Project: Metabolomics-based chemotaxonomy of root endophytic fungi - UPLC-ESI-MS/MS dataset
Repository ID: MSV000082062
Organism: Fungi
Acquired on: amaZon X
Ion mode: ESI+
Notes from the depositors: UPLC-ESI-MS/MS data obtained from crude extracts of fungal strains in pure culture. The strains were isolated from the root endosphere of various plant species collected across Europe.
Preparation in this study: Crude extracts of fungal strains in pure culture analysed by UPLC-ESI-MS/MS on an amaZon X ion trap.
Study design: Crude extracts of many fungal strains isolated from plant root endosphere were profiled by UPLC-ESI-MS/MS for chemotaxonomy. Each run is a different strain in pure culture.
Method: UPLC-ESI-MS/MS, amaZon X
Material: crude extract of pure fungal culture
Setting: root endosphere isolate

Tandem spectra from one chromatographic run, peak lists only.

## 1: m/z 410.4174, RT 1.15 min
134.104 <9> 162.092 <37> 163.070 <3> 190.051 <68> 191.056 <8> 283.149 <100> 284.133 <21> 288.170 <3> 288.911 <18> 289.147 <10>

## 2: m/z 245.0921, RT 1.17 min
120.089 <83> 173.022 <24> 198.088 <26> 203.061 <44> 215.030 <34> 217.058 <100> 225.097 <53> 225.954 <23> 226.138 <38> 227.056 <52>

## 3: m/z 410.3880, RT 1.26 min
134.156 <13> 162.079 <38> 163.104 <4> 190.061 <62> 191.051 <7> 276.161 <4> 283.161 <100> 284.190 <25> 288.227 <3> 289.061 <26>

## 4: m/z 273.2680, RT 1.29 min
143.085 <7> 144.069 <100> 199.181 <4> 202.989 <7> 228.079 <5> 229.054 <6> 231.031 <6> 255.110 <29> 256.091 <33> 257.114 <5>

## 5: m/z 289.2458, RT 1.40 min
100.080 <9> 134.075 <29> 177.052 <11> 187.134 <9> 198.099 <18> 219.914 <7> 230.136 <21> 243.023 <7> 261.142 <100> 271.027 <26>

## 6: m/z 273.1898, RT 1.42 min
143.039 <6> 144.070 <100> 145.120 <6> 202.982 <7> 221.067 <5> 228.116 <7> 231.086 <6> 253.104 <5> 255.121 <29> 256.074 <32>

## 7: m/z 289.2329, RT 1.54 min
134.085 <43> 177.041 <9> 198.118 <13> 230.028 <10> 252.947 <8> 258.991 <11> 261.158 <100> 269.091 <10> 270.079 <9> 271.091 <26>

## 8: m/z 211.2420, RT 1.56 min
137.147 <40> 138.105 <37> 149.097 <34> 165.060 <44> 175.023 <31> 181.116 <39> 183.159 <49> 191.003 <44> 192.013 <100> 195.959 <37>

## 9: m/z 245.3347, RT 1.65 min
103.102 <20> 120.107 <100> 160.017 <25> 185.985 <30> 199.139 <54> 202.908 <22> 217.020 <79> 225.025 <31> 226.075 <52> 227.163 <46>

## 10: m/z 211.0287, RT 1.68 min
109.085 <33> 138.172 <38> 153.110 <22> 163.127 <22> 164.999 <38> 182.135 <29> 183.202 <28> 191.029 <22> 192.008 <100> 193.030 <84>

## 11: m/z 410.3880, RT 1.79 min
134.136 <6> 162.103 <32> 163.139 <4> 190.054 <59> 191.043 <10> 282.353 <3> 283.153 <100> 284.146 <22> 289.097 <20> 392.978 <3>

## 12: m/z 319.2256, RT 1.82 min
124.096 <15> 211.049 <39> 241.072 <9> 247.047 <7> 265.109 <13> 283.063 <19> 299.025 <19> 300.055 <14> 301.067 <100> 302.081 <13>
